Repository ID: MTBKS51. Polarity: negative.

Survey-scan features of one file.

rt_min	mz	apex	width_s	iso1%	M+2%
4.09	474.112	9.3e1	4	-	-
4.11	755.203	7.5e1	3	-	-
4.13	533.165	6.5e1	4	-	-
4.14	593.152	9.5e1	2	-	-
4.15	648.162	5.8e2	3	66	-
4.15	567.137	7.0e1	4	59	-
4.15	675.117	4.7e1	5	60	-
4.16	1341.345	5.6e2	4	65	27
4.16	825.249	2.3e2	4	51	-
4.16	1394.268	4.8e1	4	98	-
4.17	460.131	2.7e2	4	19	-
4.17	352.104	1.8e2	3	-	-
4.17	369.084	1.3e2	5	-	-
4.17	657.667	6.5e1	4	-	-
4.18	1359.359	9.5e1	4	54	-
4.19	659.121	8.5e1	4	-	-
4.19	163.043	8.1e1	3	-	-
4.19	469.977	6.6e1	3	-	-
4.19	149.022	5.3e1	5	-	-
4.20	164.046	6.9e1	5	-	-
4.20	115.004	5.9e1	4	-	-
4.20	152.047	5.8e1	4	-	-
4.20	150.031	5.5e1	4	-	-
4.20	702.016	5.3e1	3	-	-
4.21	209.046	2.0e2	4	-	-
4.21	133.016	9.1e1	4	-	-
4.21	769.205	5.5e1	4	39	-
4.21	225.044	5.4e1	4	-	-
4.25	518.161	6.0e1	5	-	-
4.26	593.147	1.4e3	4	32	-
4.26	692.067	7.6e1	2	-	-
4.27	322.094	9.5e1	3	-	-
4.27	693.085	5.5e1	4	-	-
4.28	402.091	8.8e1	3	-	-
4.29	235.120	1.4e2	4	-	-
4.29	697.165	6.5e1	3	-	-
4.29	101.024	4.9e1	3	-	-
4.30	420.036	2.0e2	4	-	-
4.30	1360.342	6.0e1	4	-	-
4.31	1359.352	1.1e2	3	72	-
4.32	581.190	5.9e1	3	-	-
4.35	739.212	6.9e1	4	-	-
4.36	852.140	5.3e1	4	-	-
4.37	753.227	5.5e2	4	34	-
4.37	591.175	8.3e1	4	-	-
4.39	475.173	9.1e1	4	32	-
4.39	480.103	5.5e1	4	-	-
4.41	402.094	4.8e1	4	-	-
4.44	521.196	4.6e1	3	-	-
4.46	563.141	8.9e1	3	-	-
4.48	797.332	6.9e1	4	-	-
4.52	480.052	3.4e3	3	-	-
4.52	481.063	9.3e2	4	-	-
4.52	482.066	5.9e2	4	18	-
4.52	575.980	1.8e2	4	36	22
4.52	509.058	1.7e2	4	23	26
4.52	578.988	1.3e2	4	-	-
4.52	1011.049	1.1e2	3	-	-
4.52	450.066	9.0e1	3	-	-
4.52	958.141	8.7e1	3	-	-
4.52	358.026	5.7e1	4	-	-
4.52	557.024	4.9e1	4	-	-
4.52	446.042	1.3e3	4	-	-
4.52	478.062	1.2e3	3	-	-
4.52	479.062	8.6e2	4	-	-
4.52	447.050	8.4e2	3	-	-
4.52	449.059	1.6e2	5	-	-
4.52	578.979	1.3e2	4	-	-
4.52	543.061	8.4e1	4	-	-
4.52	955.138	7.6e1	4	-	-
4.53	464.068	1.4e2	3	-	-
4.53	543.054	7.9e1	4	-	-
4.53	116.927	6.5e1	7	-	-
4.54	510.047	4.6e1	5	-	-
4.57	431.193	4.9e2	3	22	-
4.57	485.114	7.5e1	3	-	-
4.57	530.110	1.9e2	4	29	-
4.59	753.226	1.2e2	5	-	-
4.61	577.152	2.1e3	4	32	-
4.61	676.075	1.5e2	4	-	-
4.62	676.084	1.6e2	5	-	-
4.62	677.083	1.2e2	4	28	-
4.62	795.237	6.6e1	4	-	-
4.68	521.204	1.5e2	3	34	-
4.69	359.148	5.0e1	3	-	-
4.74	454.025	7.4e1	5	-	-
4.79	533.160	7.3e1	4	-	-
4.80	341.106	7.1e1	4	-	-
4.81	389.124	1.2e2	7	-	-
4.81	341.111	6.9e1	5	-	-
4.82	387.165	4.6e1	4	-	-
4.86	565.189	4.7e1	3	-	-
4.88	456.004	1.2e2	7	-	-
4.88	510.188	6.3e1	4	-	-
4.89	717.094	1.1e2	5	-	-
4.89	309.101	8.3e1	4	-	-
4.89	505.138	7.8e1	4	-	-
4.90	732.060	2.6e3	5	61	19
4.90	223.040	2.4e3	3	-	-
4.90	339.072	1.5e3	4	18	-
4.90	164.042	8.9e2	3	-	-
4.90	438.997	5.9e2	5	31	12
4.90	703.111	4.9e2	4	38	-
4.90	735.075	3.8e2	5	34	35
4.90	701.130	2.5e2	4	-	-
4.90	1073.152	2.2e2	3	48	56
4.90	149.024	1.8e2	5	-	-
4.90	1070.144	1.2e2	4	-	-
4.90	649.176	9.1e1	5	34	-
4.90	166.063	6.6e1	4	-	-
4.90	193.054	5.3e1	9	-	-
4.90	679.149	9.0e2	4	32	11
4.90	224.064	8.0e2	4	-	-
4.90	208.036	4.5e2	5	-	-
4.90	179.070	4.0e2	5	15	-
4.90	115.003	3.6e2	4	7	-
4.90	223.416	2.8e2	2	-	-
4.90	225.064	1.7e2	4	-	-
4.90	445.117	1.5e2	4	-	-
4.90	711.142	1.4e2	4	28	15
4.90	223.513	1.1e2	3	-	-
4.90	147.045	7.3e1	4	-	-
4.90	1076.163	7.3e1	4	-	-
4.90	740.071	6.3e1	4	-	-
4.90	741.069	6.1e1	5	53	-
4.91	677.131	3.5e3	5	33	-
4.91	133.013	8.1e2	9	6	-
4.91	427.102	6.1e2	5	25	-
4.91	730.054	5.5e2	9	-	-
4.91	731.057	4.4e2	9	-	-
4.91	517.136	2.9e2	5	29	-
4.91	222.054	2.3e2	5	-	-
4.91	401.126	1.9e2	5	25	-
4.91	561.126	1.6e2	4	39	-
4.91	1070.129	1.5e2	4	-	-
4.91	1071.146	1.4e2	5	70	-
4.91	165.053	1.3e2	4	-	-
4.91	338.068	1.1e2	5	-	-
4.91	665.138	9.7e1	5	-	-
4.91	178.063	8.0e1	9	-	-
4.91	163.041	6.5e1	2	-	-
4.91	768.046	5.9e1	8	-	-
4.91	239.059	5.5e1	4	-	-
4.91	238.051	5.0e1	4	-	-
4.91	1467.147	4.8e1	3	-	-
4.92	728.064	1.4e2	5	53	-
4.92	342.111	5.3e1	5	-	-
4.92	743.115	4.8e1	6	-	-
4.92	1042.171	4.6e1	4	71	-
4.93	209.043	7.0e1	6	-	-
4.94	483.996	2.6e2	6	29	-
4.96	577.156	2.1e2	4	36	-
4.98	701.116	1.5e2	5	-	-
4.98	421.996	1.0e2	9	-	-
4.98	526.004	7.5e1	3	-	-
4.98	1125.075	5.5e1	4	107	64
4.99	164.045	6.2e2	5	-	-
4.99	420.991	9.6e1	5	-	-
4.99	134.016	4.7e1	9	-	-
5.07	519.188	9.3e1	3	-	-
5.07	357.137	1.5e2	5	17	-
5.07	753.230	5.7e1	9	-	-
5.08	389.128	5.7e1	7	-	-
5.12	207.031	5.0e1	6	-	-
5.13	469.209	1.2e2	3	-	-
5.13	416.105	5.4e1	4	-	-
5.18	235.097	5.1e1	4	-	-
5.25	577.159	1.2e2	8	24	-
5.27	677.142	1.0e2	4	-	-
5.27	501.161	7.2e1	3	-	-
5.27	500.156	6.5e1	5	-	-
5.28	463.096	4.6e2	4	-	-
5.28	464.090	4.2e2	4	-	-
5.28	561.012	8.2e1	5	-	-
5.28	465.100	8.2e1	3	-	-
5.28	789.235	6.3e1	5	-	-
5.29	478.086	8.0e2	5	21	20
5.31	419.138	6.5e1	4	-	-
5.31	223.064	6.3e1	4	-	-
5.34	821.320	5.9e1	4	53	-
5.36	837.330	6.9e1	5	-	-
5.41	500.157	9.6e1	5	-	-
5.43	591.170	1.3e3	5	31	8
5.43	736.097	9.6e1	4	33	-
5.43	691.097	7.2e1	5	41	52
5.43	690.087	5.2e1	3	-	-
5.56	757.242	5.5e1	6	-	-
5.65	225.115	4.9e1	5	-	-
5.70	508.102	1.1e2	5	25	22
5.71	492.110	6.8e1	4	-	-
5.72	775.322	1.1e2	6	-	-
5.72	543.173	4.9e1	6	-	-
5.74	591.169	1.7e3	6	30	8
5.74	736.093	1.7e2	4	49	-
5.74	223.063	6.3e1	5	-	-
5.75	367.109	7.4e1	7	-	-
5.77	367.101	7.2e1	6	24	-
5.85	464.108	6.9e1	7	-	-
5.98	529.024	7.6e1	7	-	-
5.99	476.074	4.9e3	5	-	-
5.99	478.101	2.6e3	7	-	-
5.99	477.097	2.6e3	6	-	-
5.99	479.116	3.9e2	7	-	-
5.99	953.231	2.4e2	6	38	39
5.99	1006.143	2.2e2	5	49	48
5.99	556.067	1.3e2	5	-	-
5.99	975.216	8.7e1	7	43	86
5.99	969.218	6.0e1	5	42	-
5.99	546.073	5.7e1	7	-	-
5.99	571.031	5.6e1	4	-	-
6.00	575.029	4.2e2	7	34	-
6.00	480.110	1.9e2	7	-	-
6.00	476.626	7.7e1	4	-	-
6.00	1011.142	5.2e1	4	-	-
6.00	494.105	2.7e2	9	-	-
6.00	547.037	9.3e1	7	-	-
6.00	578.035	5.9e1	7	36	-
6.00	969.228	5.0e1	5	51	-
6.01	591.020	5.5e1	9	-	-
6.03	492.101	1.4e3	9	22	-
6.06	495.110	6.8e1	9	-	-
6.08	592.181	6.3e1	9	-	-
6.17	592.175	6.6e1	13	-	-
6.20	591.172	2.1e2	17	-	-
6.27	519.318	5.6e1	8	-	-
6.30	492.104	5.4e1	3	-	-
6.35	640.119	6.0e1	8	-	-
6.66	506.115	5.8e1	8	-	-
6.78	444.136	1.1e2	3	-	-
6.83	116.928	1.0e2	105	-	-
6.83	444.137	8.2e1	7	-	-
7.99	563.108	6.3e1	10	-	-
7.99	562.101	4.8e1	4	-	-
8.03	562.092	4.9e1	4	-	-
8.52	115.921	5.4e1	64	-	-
8.96	530.092	2.2e2	8	31	-
9.83	485.280	7.0e1	12	-	-
9.83	249.188	5.3e1	11	-	-
9.83	531.281	7.3e1	14	-	-
10.06	675.361	9.2e1	8	-	-
10.54	675.361	4.6e1	21	-	-
11.45	265.150	5.1e1	21	-	-
13.17	117.929	4.7e1	19	-	-
13.37	117.927	4.6e1	5	-	-
13.41	485.283	5.5e1	18	-	-
13.44	134.894	5.2e1	19	16	-
13.51	485.291	5.1e1	5	-	-
13.68	100.932	7.4e1	98	-	-
13.83	485.284	5.2e1	13	-	-
14.00	117.928	5.2e1	17	-	-
14.00	134.894	5.1e1	26	-	-
14.10	134.896	5.3e1	10	-	-
14.26	777.485	6.2e1	9	-	-
14.31	117.928	4.8e1	10	-	-
14.42	405.276	4.6e1	6	-	-
14.58	405.271	5.5e1	7	-	-
14.60	117.930	4.7e1	7	-	-
14.61	134.896	6.1e1	6	-	-
14.62	134.895	5.8e1	22	-	-
14.65	821.476	5.3e1	6	-	-
14.77	765.453	7.3e1	9	-	-
14.90	199.855	5.1e1	8	-	-
14.95	805.480	1.9e2	10	-	-
15.00	806.485	1.0e2	10	36	-
15.03	200.859	5.3e1	25	-	-
15.09	759.471	2.3e2	8	58	-
15.09	967.578	1.0e2	7	64	23
15.09	144.925	5.4e1	37	-	-
15.10	527.285	8.0e1	8	-	-
15.10	200.856	5.2e1	5	-	-
15.10	691.549	5.0e1	10	-	-
15.11	777.486	1.5e2	6	44	-
15.11	823.489	1.0e2	7	52	25
15.13	485.287	4.9e1	5	-	-
15.15	777.477	1.2e2	5	-	-
15.15	808.495	7.8e1	8	-	-
15.15	761.482	1.4e2	5	-	-
15.16	761.489	1.4e2	6	-	-
15.21	395.263	5.7e1	9	-	-
15.22	144.921	5.4e1	5	-	-
15.24	691.537	6.3e1	6	-	-
15.31	216.856	5.7e1	13	-	-
15.31	805.496	7.8e1	12	53	-
15.32	760.477	1.3e2	7	-	-
15.33	805.484	7.2e1	4	57	-
15.35	125.930	6.6e1	35	14	-
15.35	777.471	4.7e1	6	-	-
15.36	759.471	2.5e2	7	-	-
15.36	200.855	7.8e1	5	-	-
15.36	777.486	5.7e1	5	-	-
15.39	144.924	6.7e1	16	-	-
15.39	761.485	5.7e1	6	-	-
15.41	692.543	4.7e1	7	-	-
15.43	807.492	5.1e1	9	-	-
15.44	200.859	9.0e1	21	-	-
15.45	792.510	7.5e1	4	-	-
15.46	117.928	9.8e1	48	-	-
15.46	792.494	7.1e1	6	-	-
15.53	199.853	1.2e2	24	-	-
15.53	759.470	6.4e1	6	-	-
15.55	216.852	5.3e1	11	-	-
15.58	144.925	5.5e1	21	-	-
15.59	405.271	1.2e2	19	22	-
15.63	125.929	5.7e1	17	-	-
15.64	116.925	4.0e2	165	-	-
15.64	791.492	4.7e1	4	-	-
15.64	791.510	4.7e1	4	56	-
15.65	692.542	5.4e1	15	-	-
15.66	200.860	1.0e2	5	-	-
15.74	199.853	1.2e2	55	-	-
15.74	692.538	6.1e1	3	-	-
15.75	216.856	5.4e1	17	-	-
15.77	117.926	8.2e1	30	-	-
15.81	101.933	6.0e1	11	-	-
15.82	355.162	6.1e1	7	-	-
15.83	833.509	6.9e1	5	-	-
15.87	787.503	8.5e1	4	52	29
15.87	805.517	4.8e1	6	-	-
15.91	405.271	1.2e2	53	-	-
15.96	467.317	1.1e2	6	36	-
15.99	835.526	8.0e1	7	65	-
15.99	789.519	6.5e1	7	-	-
16.01	691.542	1.3e2	39	-	-
16.04	101.933	5.3e1	25	-	-
16.05	184.867	4.9e1	14	-	-
16.05	144.923	4.8e1	14	-	-
16.07	201.859	4.7e1	38	-	-
16.08	692.544	8.0e1	19	-	-
16.10	787.500	1.0e2	6	45	-
16.11	645.535	6.4e1	16	-	-
16.13	115.916	4.7e2	178	-	-
16.20	113.927	5.3e1	73	-	-
16.22	481.329	5.2e1	7	-	-
16.28	685.517	6.3e1	7	-	-
16.30	683.508	2.9e2	13	-	-
16.30	200.858	1.6e2	77	-	-
16.31	741.428	5.1e1	3	-	-
16.32	684.513	1.5e2	14	-	-
16.32	573.441	1.1e2	8	-	-
16.32	144.925	4.6e1	21	-	-
16.34	653.257	6.6e1	3	55	-
16.35	572.434	3.1e2	14	-	-
16.35	605.279	2.0e2	4	47	19
16.35	637.260	5.9e1	3	-	-
16.37	573.436	1.4e2	8	28	-
16.38	200.861	1.4e2	7	-	-
16.40	117.925	6.8e1	44	-	-
16.41	953.553	1.7e2	5	49	-
16.45	234.824	4.6e1	3	-	-
16.46	495.314	1.6e2	6	36	-
16.46	101.933	4.6e1	18	-	-
16.52	646.533	4.8e1	9	-	-
16.54	523.348	6.1e1	7	-	-
16.58	451.321	1.0e3	4	34	8
16.59	453.337	6.9e1	6	-	-
16.64	645.534	8.5e1	28	-	-
16.83	645.528	1.1e2	4	-	-
16.84	693.541	9.2e1	25	-	-
16.87	645.535	1.2e2	15	57	-
16.90	683.504	5.8e1	12	-	-
16.90	437.344	3.6e2	4	28	-
16.90	438.347	1.2e2	4	-	-
16.98	791.492	5.0e3	4	44	12
16.98	719.434	7.9e2	4	45	-
16.98	679.406	5.7e2	4	38	15
16.98	685.379	3.3e2	4	-	-
16.98	781.464	3.0e2	4	53	54
16.98	745.488	2.9e2	4	50	-
16.98	639.376	1.3e2	4	42	-
16.99	719.440	7.3e2	4	49	-
16.99	685.389	3.3e2	4	-	-
16.99	112.985	1.5e2	95	-	-
16.99	808.494	8.2e1	4	-	-
17.02	683.508	5.7e1	5	-	-
17.04	495.345	8.2e1	4	43	-
17.04	693.533	7.2e1	8	-	-
17.06	465.333	1.8e3	4	36	8
17.06	136.892	8.8e1	11	-	-
17.06	437.340	5.6e1	8	-	-
17.06	981.582	1.9e2	8	72	23
17.06	452.411	5.7e1	4	-	-
17.06	234.820	5.2e1	9	-	-
17.07	200.858	1.3e2	35	20	-
17.08	479.318	2.6e2	3	33	-
17.09	199.851	8.3e1	11	-	-
17.09	699.503	5.1e1	7	-	-
17.10	113.927	5.9e1	58	-	-
17.10	683.501	5.4e1	4	-	-
17.11	697.514	8.3e1	10	-	-
17.12	645.538	1.2e2	10	-	-
17.13	144.926	5.8e1	11	-	-
17.17	481.333	2.5e2	10	39	-
17.18	101.933	5.4e1	30	-	-
17.19	451.354	4.6e2	3	36	-
17.20	234.824	4.8e1	6	-	-
17.23	645.531	1.3e2	19	-	-
17.23	199.852	7.9e1	23	-	-
17.24	669.527	2.8e2	7	57	-
17.26	451.343	1.2e2	5	-	-
17.27	692.541	2.0e2	82	-	-
